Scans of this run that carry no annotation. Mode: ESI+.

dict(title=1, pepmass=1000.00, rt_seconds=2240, mzs=[58.0656, 59.0733, 62.9294, 64.9275, 74.0966, 88.0758, 121.9662, 352.3578, 353.3610, 663.4550, 685.4371], intensities=[58, 4, 14, 6, 8, 4, 2, 100, 23, 4, 2])

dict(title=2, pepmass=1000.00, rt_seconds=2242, mzs=[58.0654, 59.0732, 62.9292, 64.9274, 74.0964, 84.0806, 88.0756, 121.9659, 352.3569, 353.3601, 354.3635, 660.6649, 663.4530, 685.4349], intensities=[80, 5, 19, 9, 8, 3, 3, 4, 100, 22, 2, 2, 3, 2])

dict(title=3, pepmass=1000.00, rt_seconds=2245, mzs=[58.0655, 59.0732, 62.9293, 64.9275, 74.0965, 84.0807, 88.0756, 91.0541, 121.9661, 352.3572, 353.3605, 354.3636, 663.4542], intensities=[67, 5, 18, 7, 7, 2, 3, 3, 3, 100, 22, 2, 3])

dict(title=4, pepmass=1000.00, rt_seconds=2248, mzs=[53.0026, 58.0655, 59.0732, 62.9293, 64.9275, 74.0965, 84.0808, 88.0757, 91.0542, 121.9660, 352.3572, 353.3605, 660.6650, 663.4536], intensities=[2, 43, 3, 13, 5, 4, 2, 3, 3, 2, 100, 25, 2, 3])

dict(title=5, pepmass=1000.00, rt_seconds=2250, mzs=[56.9651, 58.0655, 61.0076, 62.0240, 62.9293, 64.9274, 65.9925, 70.0127, 71.0292, 74.9976, 79.0179, 84.0808, 84.9597, 88.0042, 89.0019, 112.9666, 113.9636, 115.9640, 116.9718, 117.9594, 352.3572, 353.3603], intensities=[100, 53, 12, 19, 24, 10, 8, 44, 42, 14, 38, 9, 93, 41, 14, 7, 6, 28, 9, 8, 86, 16])

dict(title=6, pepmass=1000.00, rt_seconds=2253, mzs=[56.9651, 61.0075, 62.0240, 62.9292, 65.9925, 70.0127, 71.0291, 72.9371, 74.9976, 77.9987, 79.0178, 84.9596, 87.0039, 88.0041, 89.0018, 97.9911, 112.9665, 113.9635, 115.9639, 116.9716, 117.9593, 125.9858], intensities=[95, 9, 5, 5, 6, 30, 11, 4, 8, 7, 21, 100, 9, 19, 6, 4, 4, 15, 11, 4, 3, 3])

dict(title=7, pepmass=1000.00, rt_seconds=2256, mzs=[56.9651, 61.0075, 62.9293, 65.9925, 70.0127, 71.0292, 72.9372, 74.9976, 77.9987, 79.0178, 84.0807, 84.9597, 87.0040, 88.0042, 89.0019, 90.9476, 108.9581, 113.9636, 115.9640, 116.9717, 117.9594, 131.9740], intensities=[100, 10, 10, 7, 30, 9, 17, 9, 31, 22, 9, 94, 44, 29, 9, 11, 7, 68, 17, 6, 6, 7])

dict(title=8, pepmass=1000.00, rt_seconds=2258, mzs=[56.9652, 58.0654, 62.9293, 70.0127, 72.9373, 77.9988, 78.9970, 79.0179, 84.0808, 84.9597, 87.0041, 88.0042, 89.0019, 90.9032, 90.9477, 98.9841, 99.9479, 106.9919, 108.9582, 113.9637, 115.9640, 131.9741], intensities=[59, 7, 8, 13, 26, 53, 12, 13, 18, 50, 71, 25, 6, 7, 22, 9, 7, 17, 10, 100, 13, 10])

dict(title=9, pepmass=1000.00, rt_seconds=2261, mzs=[53.0026, 56.9425, 56.9651, 58.0654, 62.9293, 70.0127, 72.9372, 77.9988, 78.9970, 84.0808, 84.9597, 87.0040, 88.0042, 90.9477, 98.9841, 99.9479, 106.9919, 108.9582, 113.9636, 115.9639, 125.0023, 131.9741], intensities=[6, 5, 30, 8, 7, 6, 30, 42, 17, 21, 25, 65, 16, 21, 9, 9, 27, 12, 100, 9, 5, 12])

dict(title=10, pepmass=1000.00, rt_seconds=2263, mzs=[53.0026, 56.9426, 56.9651, 58.0655, 70.0127, 72.9373, 77.9988, 78.9971, 84.0808, 84.9597, 87.0041, 88.0042, 90.9477, 97.0076, 98.9842, 99.9480, 106.9920, 108.9582, 113.9637, 115.9640, 125.0024, 131.9741], intensities=[7, 7, 24, 7, 7, 30, 42, 20, 24, 20, 60, 15, 22, 6, 12, 8, 35, 12, 100, 8, 8, 11])

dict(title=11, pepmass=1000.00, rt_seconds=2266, mzs=[53.0026, 56.9425, 56.9651, 62.9293, 70.0127, 72.9372, 77.9988, 78.9971, 84.0808, 84.9597, 87.0040, 88.0042, 90.9477, 97.0075, 98.9841, 99.9479, 106.9919, 108.9582, 113.9636, 115.9639, 125.0023, 131.9741], intensities=[8, 7, 23, 6, 6, 33, 43, 23, 27, 19, 58, 15, 26, 9, 13, 9, 42, 13, 100, 8, 9, 13])

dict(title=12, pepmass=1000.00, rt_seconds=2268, mzs=[53.0026, 56.9651, 62.9293, 70.0127, 70.0652, 72.9373, 77.9988, 78.9971, 84.0808, 84.9597, 87.0040, 88.0042, 90.9477, 97.0075, 98.9841, 99.9479, 106.9920, 108.9582, 113.9637, 115.9639, 125.0023, 131.9741], intensities=[8, 23, 7, 5, 6, 32, 43, 27, 30, 15, 58, 12, 25, 9, 14, 7, 48, 11, 100, 8, 9, 11])

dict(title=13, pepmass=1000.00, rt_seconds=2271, mzs=[53.0026, 56.9425, 56.9651, 62.9293, 63.0023, 72.9372, 77.9987, 78.9970, 84.0808, 84.9596, 87.0040, 88.0042, 90.9477, 97.0075, 98.9841, 99.9479, 106.9919, 108.9582, 113.9636, 115.9639, 125.0023, 131.9740], intensities=[9, 8, 24, 8, 7, 36, 44, 33, 32, 17, 59, 11, 26, 12, 19, 9, 54, 13, 100, 8, 12, 14])

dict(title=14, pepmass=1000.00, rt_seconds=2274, mzs=[53.0025, 56.9425, 56.9651, 62.9292, 70.0652, 72.9372, 77.9987, 78.9970, 84.0808, 84.9596, 87.0040, 88.0041, 90.9476, 97.0075, 98.9841, 99.9478, 106.9919, 108.9581, 113.9636, 115.9639, 125.0023, 131.9740], intensities=[9, 6, 22, 9, 7, 33, 42, 31, 35, 16, 52, 10, 28, 13, 17, 7, 54, 10, 100, 6, 13, 11])

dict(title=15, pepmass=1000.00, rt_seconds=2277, mzs=[53.0025, 56.9651, 62.9293, 63.0023, 70.0652, 72.9372, 77.9987, 78.9970, 84.0808, 84.9596, 87.0040, 88.0042, 90.9476, 97.0075, 98.9841, 99.9479, 106.9919, 108.9581, 113.9636, 115.9639, 125.0023, 131.9740], intensities=[11, 22, 8, 7, 8, 36, 44, 33, 41, 15, 58, 12, 25, 13, 18, 9, 55, 11, 100, 7, 12, 10])

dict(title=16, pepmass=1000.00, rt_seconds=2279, mzs=[53.0026, 56.9425, 56.9651, 62.9293, 70.0652, 72.9372, 77.9987, 78.9970, 84.0808, 84.9597, 87.0040, 88.0041, 90.9476, 97.0075, 98.9841, 99.9479, 106.9919, 108.9582, 113.9636, 115.9639, 125.0023, 131.9740], intensities=[11, 7, 21, 10, 7, 34, 36, 33, 40, 15, 59, 11, 24, 12, 19, 9, 58, 12, 100, 7, 12, 10])

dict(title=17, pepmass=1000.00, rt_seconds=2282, mzs=[53.0025, 56.9651, 62.9292, 63.0023, 70.0652, 72.9372, 77.9987, 78.9970, 84.0808, 84.9596, 87.0040, 88.0041, 90.9476, 97.0075, 98.9841, 99.9478, 106.9919, 108.9582, 113.9636, 115.9639, 125.0023, 131.9739], intensities=[12, 19, 12, 6, 8, 36, 41, 37, 43, 14, 58, 13, 26, 16, 23, 8, 59, 11, 100, 7, 13, 9])

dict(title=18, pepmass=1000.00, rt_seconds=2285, mzs=[53.0026, 56.9651, 60.0446, 62.9293, 70.0652, 72.9372, 77.9988, 78.9970, 84.0808, 84.9596, 87.0040, 88.0042, 88.0756, 90.9476, 97.0075, 98.9841, 99.9479, 106.9919, 108.9582, 113.9636, 125.0023, 131.9739], intensities=[10, 20, 8, 13, 10, 33, 41, 28, 49, 17, 54, 10, 9, 21, 11, 18, 7, 58, 11, 100, 12, 9])

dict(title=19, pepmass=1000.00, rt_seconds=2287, mzs=[53.0026, 56.9425, 56.9651, 62.9293, 70.0652, 72.9372, 77.9988, 78.9970, 84.0808, 84.9597, 87.0040, 88.0042, 90.9477, 97.0076, 98.9842, 99.9479, 106.9919, 108.9582, 113.9636, 125.0023, 131.9740, 149.0231], intensities=[15, 8, 19, 13, 11, 34, 34, 35, 48, 14, 51, 12, 30, 16, 30, 10, 58, 13, 100, 14, 11, 8])

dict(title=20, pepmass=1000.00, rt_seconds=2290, mzs=[53.0025, 56.9425, 56.9651, 62.9292, 70.0652, 72.9372, 77.9987, 78.9970, 84.0808, 84.9596, 87.0040, 88.0041, 90.9476, 97.0075, 98.9841, 99.9479, 106.9919, 108.9582, 113.9636, 125.0023, 131.9740, 149.0230], intensities=[15, 7, 20, 13, 10, 34, 36, 36, 50, 13, 53, 10, 30, 17, 29, 8, 56, 12, 100, 13, 10, 8])

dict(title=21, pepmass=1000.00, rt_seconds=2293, mzs=[53.0026, 56.9425, 56.9651, 62.9293, 70.0652, 72.9372, 77.9987, 78.9970, 84.0808, 84.9596, 87.0040, 88.0042, 88.0756, 90.9476, 97.0075, 98.9841, 99.9479, 106.9919, 108.9582, 113.9636, 125.0023, 131.9740], intensities=[15, 8, 20, 13, 12, 37, 33, 33, 49, 17, 44, 9, 11, 27, 15, 32, 10, 57, 10, 100, 13, 11])

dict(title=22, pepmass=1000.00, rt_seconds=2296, mzs=[53.0026, 56.9651, 62.9293, 70.0652, 72.9372, 77.9988, 78.9970, 84.0808, 84.9597, 87.0040, 88.0042, 88.0756, 90.9477, 97.0076, 98.9842, 99.9479, 106.9919, 108.9582, 113.9636, 125.0023, 131.9740, 149.0231], intensities=[17, 20, 15, 13, 39, 34, 36, 51, 14, 48, 13, 8, 32, 17, 35, 9, 53, 12, 100, 14, 12, 9])

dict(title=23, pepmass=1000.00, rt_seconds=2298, mzs=[53.0026, 56.9425, 56.9651, 62.9293, 70.0652, 72.9372, 77.9987, 78.9970, 84.0808, 84.9596, 87.0040, 88.0042, 90.9477, 97.0075, 98.9841, 99.9479, 106.9919, 108.9582, 113.9636, 125.0023, 131.9740, 149.0231], intensities=[20, 9, 16, 13, 13, 38, 31, 38, 55, 13, 49, 11, 33, 17, 42, 11, 51, 14, 100, 14, 10, 10])

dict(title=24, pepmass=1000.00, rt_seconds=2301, mzs=[53.0026, 56.9426, 56.9651, 62.9293, 70.0653, 72.9373, 77.9988, 78.9971, 84.0808, 84.9597, 87.0041, 88.0042, 88.0757, 90.9477, 97.0076, 98.9842, 99.9480, 106.9920, 108.9582, 113.9637, 125.0023, 131.9741], intensities=[17, 8, 20, 14, 11, 38, 35, 35, 54, 15, 48, 10, 8, 32, 16, 32, 11, 52, 12, 100, 13, 10])

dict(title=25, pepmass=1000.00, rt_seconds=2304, mzs=[53.0026, 56.9425, 56.9651, 62.9293, 70.0652, 72.9372, 77.9987, 78.9970, 84.0808, 84.9596, 87.0040, 88.0042, 90.9477, 97.0075, 98.9842, 99.9479, 106.9919, 108.9582, 113.9637, 125.0023, 131.9740, 149.0231], intensities=[23, 9, 18, 13, 15, 43, 29, 39, 65, 11, 48, 10, 34, 16, 48, 12, 50, 14, 100, 13, 10, 11])

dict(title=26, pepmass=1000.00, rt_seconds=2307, mzs=[53.0026, 56.9425, 56.9651, 62.9293, 70.0652, 72.9372, 77.9987, 78.9970, 84.0808, 84.9596, 87.0040, 88.0042, 90.9476, 97.0075, 98.9841, 99.9479, 106.9919, 108.9582, 113.9636, 125.0023, 131.9740, 149.0231], intensities=[22, 10, 17, 11, 14, 44, 31, 37, 58, 12, 44, 11, 33, 15, 43, 13, 50, 13, 100, 13, 11, 12])

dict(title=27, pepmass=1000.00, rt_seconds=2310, mzs=[53.0026, 56.9425, 56.9651, 62.9293, 70.0652, 72.9372, 77.9987, 78.9970, 84.0808, 84.9596, 87.0040, 88.0042, 90.9476, 97.0076, 98.9841, 99.9479, 106.9919, 108.9582, 113.9636, 125.0023, 131.9740, 149.0232], intensities=[22, 11, 18, 12, 16, 42, 30, 40, 62, 16, 42, 12, 41, 21, 52, 12, 49, 15, 100, 15, 11, 12])

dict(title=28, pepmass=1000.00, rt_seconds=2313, mzs=[53.0026, 56.9425, 56.9651, 62.9293, 70.0653, 72.9372, 77.9988, 78.9971, 84.0808, 84.9597, 87.0040, 88.0756, 90.9477, 97.0076, 98.9842, 99.9479, 106.9919, 108.9582, 113.9637, 125.0023, 131.9740, 149.0232], intensities=[24, 10, 18, 11, 18, 42, 28, 35, 63, 14, 39, 10, 40, 19, 54, 12, 47, 13, 100, 14, 12, 12])

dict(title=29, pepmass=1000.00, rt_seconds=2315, mzs=[53.0026, 56.9425, 56.9651, 62.9292, 70.0652, 72.9372, 77.9987, 78.9970, 84.0808, 84.9596, 87.0040, 88.0042, 90.9477, 97.0075, 98.9842, 99.9479, 106.9919, 108.9582, 113.9636, 125.0023, 131.9740, 149.0231], intensities=[25, 10, 18, 8, 15, 45, 28, 36, 71, 11, 47, 12, 34, 14, 52, 11, 51, 14, 100, 12, 11, 12])

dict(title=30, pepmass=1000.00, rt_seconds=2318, mzs=[53.0026, 56.9425, 56.9651, 62.9293, 70.0653, 72.9372, 77.9988, 78.9971, 84.0808, 84.9597, 87.0040, 88.0756, 90.9477, 97.0076, 98.9842, 99.9479, 106.9919, 108.9582, 113.9636, 125.0023, 131.9741, 149.0232], intensities=[31, 12, 19, 10, 19, 47, 29, 37, 70, 16, 37, 11, 42, 22, 60, 14, 46, 13, 100, 15, 12, 15])

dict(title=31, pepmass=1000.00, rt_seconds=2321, mzs=[53.0026, 56.9425, 56.9651, 60.0447, 62.9293, 70.0653, 72.9372, 77.9988, 78.9971, 84.0808, 84.9597, 87.0040, 88.0756, 90.9477, 97.0076, 98.9842, 99.9479, 106.9920, 108.9582, 113.9637, 125.0023, 149.0232], intensities=[31, 12, 17, 9, 9, 21, 46, 31, 34, 77, 15, 42, 11, 41, 17, 67, 13, 46, 11, 100, 12, 15])

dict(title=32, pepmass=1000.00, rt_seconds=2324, mzs=[53.0026, 56.9425, 56.9651, 70.0652, 72.0444, 72.9372, 77.9987, 78.9970, 84.0808, 84.9597, 87.0040, 88.0756, 90.9477, 97.0075, 98.9842, 99.9479, 106.9919, 108.9582, 113.9636, 125.0023, 131.9740, 149.0231], intensities=[32, 14, 18, 19, 10, 49, 28, 36, 80, 16, 41, 10, 41, 15, 60, 14, 43, 12, 100, 11, 10, 15])

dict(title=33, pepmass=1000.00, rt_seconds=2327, mzs=[53.0026, 56.9426, 56.9651, 62.9293, 70.0653, 72.9373, 77.9988, 78.9971, 84.0808, 84.9597, 87.0041, 88.0757, 90.9477, 97.0076, 98.9842, 99.9480, 106.9920, 108.9582, 113.9637, 125.0024, 131.9741, 149.0232], intensities=[36, 13, 19, 10, 18, 48, 25, 36, 67, 15, 35, 10, 46, 19, 66, 13, 47, 13, 100, 12, 10, 15])

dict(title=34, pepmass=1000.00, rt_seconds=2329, mzs=[53.0026, 56.9425, 56.9651, 70.0652, 72.0444, 72.9372, 77.9987, 78.9971, 84.0808, 84.9596, 87.0040, 88.0042, 88.0756, 90.9477, 97.0076, 98.9842, 99.9479, 106.9920, 108.9582, 113.9637, 131.9740, 149.0231], intensities=[32, 15, 19, 17, 11, 52, 30, 34, 80, 14, 41, 11, 11, 44, 17, 70, 11, 44, 13, 100, 10, 15])

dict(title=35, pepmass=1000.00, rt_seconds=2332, mzs=[53.0026, 55.0546, 56.9425, 56.9651, 70.0652, 72.0444, 72.9372, 77.9987, 78.9970, 84.0808, 84.9596, 87.0040, 88.0756, 90.9477, 97.0076, 98.9842, 99.9479, 106.9919, 108.9582, 113.9636, 125.0023, 149.0232], intensities=[37, 10, 16, 19, 19, 10, 52, 26, 36, 84, 17, 37, 10, 45, 17, 70, 13, 45, 14, 100, 11, 19])

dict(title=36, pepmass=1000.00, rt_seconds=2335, mzs=[53.0026, 56.9425, 56.9651, 57.0702, 70.0653, 72.0445, 72.9372, 77.9988, 78.9971, 84.0808, 84.9597, 87.0040, 88.0757, 90.9477, 97.0076, 98.9842, 99.9479, 106.9919, 108.9582, 113.9637, 125.0023, 149.0232], intensities=[42, 18, 20, 11, 20, 12, 55, 28, 35, 85, 16, 39, 12, 48, 18, 76, 15, 48, 15, 100, 12, 19])

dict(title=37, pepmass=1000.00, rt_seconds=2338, mzs=[53.0026, 55.0546, 56.9425, 56.9651, 57.0702, 70.0652, 72.0444, 72.9373, 77.9988, 78.9970, 84.0808, 84.9596, 87.0040, 88.0756, 90.9477, 97.0076, 98.9842, 99.9479, 106.9919, 108.9582, 113.9637, 149.0232], intensities=[39, 11, 15, 19, 12, 19, 11, 55, 29, 36, 99, 14, 43, 12, 44, 14, 72, 14, 43, 13, 100, 13])

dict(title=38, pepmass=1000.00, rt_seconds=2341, mzs=[53.0026, 56.9425, 56.9651, 57.0702, 70.0653, 72.0445, 72.9373, 77.9988, 78.9970, 84.0808, 84.9597, 87.0040, 88.0756, 90.9477, 97.0076, 98.9842, 99.9479, 106.9919, 108.9582, 113.9637, 125.0023, 149.0232], intensities=[43, 17, 20, 11, 21, 12, 53, 25, 36, 83, 15, 33, 13, 47, 19, 75, 14, 40, 14, 100, 12, 19])

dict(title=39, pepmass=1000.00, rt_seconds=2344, mzs=[53.0026, 56.9425, 56.9651, 57.0702, 70.0652, 72.0445, 72.9372, 77.9987, 78.9970, 84.0808, 84.9596, 87.0040, 88.0756, 90.9477, 97.0075, 98.9842, 99.9479, 106.9919, 108.9582, 113.9636, 131.9740, 149.0231], intensities=[47, 16, 19, 13, 20, 11, 53, 23, 33, 85, 16, 37, 11, 45, 14, 73, 16, 40, 16, 100, 11, 19])

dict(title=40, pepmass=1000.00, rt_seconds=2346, mzs=[53.0026, 56.9425, 56.9651, 57.0702, 70.0652, 72.0445, 72.9372, 77.9987, 78.9970, 84.0808, 84.9596, 87.0040, 90.9477, 97.0075, 98.9842, 99.9479, 106.9919, 108.9582, 113.9637, 125.0023, 131.9740, 149.0231], intensities=[43, 15, 18, 11, 24, 11, 51, 24, 31, 85, 14, 40, 45, 14, 74, 16, 36, 13, 100, 10, 10, 16])

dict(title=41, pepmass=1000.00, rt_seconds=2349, mzs=[53.0026, 56.9426, 56.9651, 60.0447, 70.0653, 72.0445, 72.9373, 77.9988, 78.9971, 84.0808, 84.9597, 86.0964, 87.0040, 88.0756, 90.9477, 97.0076, 98.9842, 99.9480, 106.9919, 108.9582, 113.9637, 149.0232], intensities=[51, 17, 20, 13, 28, 14, 53, 26, 33, 88, 18, 13, 32, 16, 50, 20, 93, 15, 39, 15, 100, 23])

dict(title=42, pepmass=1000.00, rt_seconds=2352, mzs=[53.0026, 56.9425, 56.9651, 57.0702, 60.0447, 70.0652, 72.0445, 72.9372, 77.9987, 78.9970, 84.0808, 84.9596, 87.0040, 88.0756, 90.9477, 97.0076, 98.9842, 99.9479, 106.9919, 108.9582, 113.9636, 149.0232], intensities=[49, 20, 20, 13, 15, 33, 14, 54, 24, 31, 96, 18, 36, 17, 51, 17, 97, 14, 44, 15, 100, 23])

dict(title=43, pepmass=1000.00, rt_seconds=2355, mzs=[53.0026, 55.0546, 56.9426, 56.9651, 57.0702, 60.0447, 70.0653, 72.0445, 72.9373, 77.9988, 78.9971, 84.0808, 84.9597, 87.0041, 88.0757, 90.9477, 98.9842, 99.9479, 106.9919, 108.9582, 113.9637, 149.0232], intensities=[42, 12, 18, 18, 12, 16, 27, 13, 57, 25, 28, 99, 15, 36, 14, 45, 85, 11, 40, 14, 100, 18])

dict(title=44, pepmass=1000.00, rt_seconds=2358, mzs=[53.0026, 55.0546, 56.9425, 56.9651, 57.0702, 60.0447, 70.0653, 72.0444, 72.9373, 77.9988, 78.9970, 84.0808, 84.9596, 87.0040, 88.0756, 90.9477, 97.0075, 98.9842, 106.9919, 108.9582, 113.9637, 149.0232], intensities=[52, 12, 18, 18, 12, 15, 32, 14, 54, 23, 31, 100, 16, 30, 13, 45, 15, 100, 37, 12, 94, 19])

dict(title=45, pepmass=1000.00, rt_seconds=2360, mzs=[53.0026, 55.0546, 56.9425, 56.9651, 57.0702, 70.0652, 72.0444, 72.9372, 77.9987, 78.9970, 84.0808, 84.9596, 87.0040, 88.0756, 90.9477, 97.0075, 98.9842, 99.9479, 106.9919, 108.9581, 113.9636, 149.0231], intensities=[55, 13, 18, 19, 14, 31, 13, 58, 24, 31, 99, 14, 35, 12, 43, 15, 94, 17, 40, 14, 100, 22])

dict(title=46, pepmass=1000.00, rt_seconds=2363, mzs=[53.0026, 56.9425, 56.9651, 57.0702, 60.0447, 70.0653, 72.0445, 72.9373, 77.9987, 78.9970, 84.0808, 84.9596, 86.0964, 87.0040, 88.0756, 90.9477, 98.9842, 99.9479, 106.9919, 108.9582, 113.9637, 149.0232], intensities=[43, 18, 19, 12, 19, 34, 16, 55, 24, 29, 98, 17, 13, 37, 17, 43, 88, 13, 39, 13, 100, 21])

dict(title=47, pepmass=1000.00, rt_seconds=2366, mzs=[53.0026, 55.0546, 56.9425, 56.9651, 57.0702, 70.0653, 72.0445, 72.9372, 77.9987, 78.9970, 84.0808, 84.9596, 86.0964, 87.0040, 88.0756, 90.9477, 97.0076, 98.9842, 99.9479, 106.9919, 113.9637, 149.0232], intensities=[56, 14, 18, 21, 15, 36, 14, 57, 23, 31, 100, 15, 16, 36, 17, 46, 16, 98, 14, 38, 96, 19])

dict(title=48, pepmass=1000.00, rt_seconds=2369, mzs=[53.0026, 55.0546, 56.9426, 56.9651, 57.0702, 70.0653, 72.0445, 72.9372, 77.9988, 78.9970, 84.0808, 84.9597, 86.0964, 87.0040, 88.0756, 90.9477, 97.0076, 98.9842, 99.9479, 106.9919, 113.9637, 149.0232], intensities=[47, 14, 17, 19, 12, 34, 14, 52, 22, 29, 100, 16, 15, 35, 15, 40, 13, 86, 14, 37, 90, 18])

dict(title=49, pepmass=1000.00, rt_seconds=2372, mzs=[53.0026, 55.0546, 56.9426, 56.9651, 57.0702, 67.0544, 70.0653, 72.0445, 72.9373, 77.9988, 78.9971, 84.0808, 84.9597, 86.0964, 87.0040, 88.0757, 90.9477, 98.9842, 99.9479, 106.9919, 113.9637, 149.0233], intensities=[50, 12, 17, 18, 13, 12, 36, 14, 52, 22, 29, 100, 16, 19, 35, 15, 40, 90, 12, 37, 88, 18])

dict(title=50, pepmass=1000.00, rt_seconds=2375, mzs=[53.0026, 55.0546, 56.9425, 56.9651, 60.0447, 70.0653, 72.0444, 72.9372, 77.9987, 78.9970, 84.0808, 84.9596, 86.0964, 87.0040, 88.0756, 90.9477, 97.0076, 98.9842, 99.9479, 106.9919, 113.9637, 149.0232], intensities=[49, 13, 20, 20, 17, 34, 14, 51, 22, 29, 100, 17, 12, 36, 18, 39, 13, 90, 11, 40, 95, 18])

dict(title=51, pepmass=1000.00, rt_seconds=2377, mzs=[53.0026, 55.0546, 56.9425, 56.9651, 57.0702, 60.0446, 70.0652, 72.0444, 72.9372, 77.9987, 78.9970, 84.0808, 84.9596, 86.0964, 87.0040, 88.0756, 90.9476, 98.9842, 106.9919, 108.9581, 113.9636, 149.0231], intensities=[44, 13, 19, 17, 14, 13, 39, 16, 51, 19, 26, 100, 16, 15, 33, 18, 40, 90, 36, 14, 90, 23])

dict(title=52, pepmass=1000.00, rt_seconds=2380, mzs=[53.0026, 55.0546, 56.9425, 56.9651, 67.0544, 70.0653, 72.0444, 72.9372, 77.9987, 78.9970, 84.0808, 84.9596, 86.0964, 87.0040, 88.0756, 90.9477, 98.9842, 99.9479, 106.9919, 108.9581, 113.9636, 149.0232], intensities=[51, 14, 17, 19, 12, 42, 15, 54, 21, 27, 100, 16, 26, 32, 14, 38, 92, 13, 36, 12, 89, 21])

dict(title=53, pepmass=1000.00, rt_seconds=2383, mzs=[53.0026, 55.0546, 56.9425, 56.9651, 57.0702, 70.0653, 72.0444, 72.9372, 77.9988, 78.9970, 84.0808, 84.9596, 86.0963, 87.0040, 88.0756, 90.9477, 98.9842, 99.9479, 106.9919, 108.9582, 113.9637, 149.0232], intensities=[51, 13, 20, 17, 12, 37, 15, 51, 23, 27, 100, 16, 15, 31, 14, 40, 87, 12, 32, 11, 93, 20])

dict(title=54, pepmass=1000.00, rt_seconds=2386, mzs=[53.0026, 55.0546, 56.9425, 56.9651, 57.0702, 67.0544, 70.0653, 72.0445, 72.9373, 77.9987, 78.9970, 84.0808, 84.9597, 86.0964, 87.0040, 90.9477, 97.0076, 98.9842, 106.9919, 108.9582, 113.9637, 149.0233], intensities=[60, 12, 18, 17, 12, 14, 31, 14, 53, 20, 25, 90, 15, 14, 27, 53, 16, 100, 27, 12, 79, 22])

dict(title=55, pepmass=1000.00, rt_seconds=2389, mzs=[53.0026, 56.9425, 56.9651, 60.0447, 70.0653, 72.0444, 72.9373, 77.9988, 78.9970, 84.0808, 84.9597, 86.0964, 87.0040, 88.0756, 90.9477, 97.0076, 98.9842, 99.9479, 106.9919, 108.9582, 113.9637, 149.0231], intensities=[34, 15, 19, 10, 24, 12, 52, 26, 23, 76, 18, 9, 39, 16, 41, 10, 59, 11, 33, 12, 100, 12])

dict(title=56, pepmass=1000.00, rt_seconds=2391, mzs=[53.0026, 56.9425, 56.9651, 57.0702, 67.0544, 70.0652, 72.0444, 72.9372, 77.9987, 78.9970, 84.0808, 84.9596, 86.0963, 87.0040, 88.0756, 90.9477, 97.0075, 98.9842, 99.9479, 106.9919, 113.9637, 149.0231], intensities=[59, 18, 17, 13, 14, 30, 13, 50, 18, 25, 91, 13, 12, 28, 12, 40, 13, 100, 14, 29, 80, 21])

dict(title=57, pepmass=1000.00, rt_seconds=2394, mzs=[53.0026, 56.9425, 56.9651, 57.0702, 67.0544, 70.0652, 72.0444, 72.9372, 77.9987, 78.9970, 84.0808, 84.9596, 87.0040, 88.0756, 90.9476, 97.0075, 98.9842, 99.9479, 106.9919, 108.9581, 113.9636, 149.0231], intensities=[55, 19, 20, 11, 12, 30, 12, 57, 24, 27, 99, 15, 34, 15, 45, 14, 90, 15, 37, 12, 100, 19])

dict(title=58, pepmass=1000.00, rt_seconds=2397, mzs=[53.0026, 55.0546, 56.9425, 56.9651, 57.0702, 70.0653, 72.0445, 72.9372, 77.9987, 78.9970, 84.0808, 84.9596, 87.0040, 88.0756, 90.9477, 97.0076, 98.9842, 99.9479, 106.9919, 108.9582, 113.9637, 149.0232], intensities=[51, 12, 18, 19, 13, 33, 17, 55, 24, 27, 100, 19, 32, 20, 48, 14, 94, 13, 33, 13, 98, 23])

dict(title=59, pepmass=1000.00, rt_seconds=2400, mzs=[53.0026, 55.0546, 56.9426, 56.9651, 57.0702, 67.0544, 70.0653, 72.0445, 72.9373, 77.9988, 78.9970, 84.0808, 84.9597, 87.0040, 88.0757, 90.9477, 97.0076, 98.9842, 99.9480, 106.9919, 113.9637, 149.0232], intensities=[50, 12, 17, 16, 12, 11, 28, 14, 52, 23, 22, 100, 17, 29, 14, 45, 12, 87, 11, 32, 87, 19])

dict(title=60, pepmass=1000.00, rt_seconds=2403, mzs=[53.0026, 55.0546, 56.9425, 56.9651, 57.0702, 70.0653, 72.0445, 72.9373, 77.9988, 78.9970, 84.0808, 84.9596, 87.0040, 88.0757, 90.9477, 97.0075, 98.9842, 99.9479, 106.9919, 108.9582, 113.9637, 149.0232], intensities=[55, 14, 19, 17, 13, 35, 15, 57, 18, 25, 98, 16, 30, 17, 43, 14, 100, 13, 32, 12, 82, 22])

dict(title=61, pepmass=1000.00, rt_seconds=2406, mzs=[53.0026, 55.9347, 56.9426, 56.9651, 57.0702, 70.0653, 72.0445, 72.9373, 77.9988, 78.9970, 84.0808, 84.9597, 87.0041, 88.0757, 90.9478, 97.0076, 98.9842, 99.9479, 106.9920, 108.9582, 113.9637, 149.0232], intensities=[36, 9, 17, 19, 9, 25, 12, 54, 24, 22, 77, 18, 37, 17, 46, 9, 63, 10, 34, 10, 100, 12])

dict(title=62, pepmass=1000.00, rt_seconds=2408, mzs=[53.0026, 55.0546, 56.9425, 56.9651, 57.0702, 60.0446, 67.0543, 70.0652, 72.0444, 72.9372, 77.9987, 78.9970, 84.0808, 84.9596, 86.0963, 87.0040, 88.0756, 90.9476, 98.9841, 106.9919, 113.9636, 149.0231], intensities=[55, 15, 19, 19, 15, 17, 14, 36, 16, 51, 20, 21, 100, 19, 16, 30, 17, 42, 98, 30, 84, 23])

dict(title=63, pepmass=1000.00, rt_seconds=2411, mzs=[53.0026, 55.0546, 56.9425, 56.9651, 67.0544, 70.0653, 72.0445, 72.9372, 77.9987, 78.9970, 84.0808, 84.9596, 86.0963, 87.0040, 88.0756, 90.9477, 97.0075, 98.9842, 99.9479, 106.9919, 113.9636, 149.0231], intensities=[53, 14, 17, 18, 15, 31, 16, 54, 19, 27, 100, 17, 14, 29, 16, 46, 13, 94, 14, 30, 88, 21])

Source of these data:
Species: Actinokineospora sp. EG49
MS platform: Q Exactive
Method: Q Exactive
Strain: EG49
Title: Actinokineospora EG49 elicitation
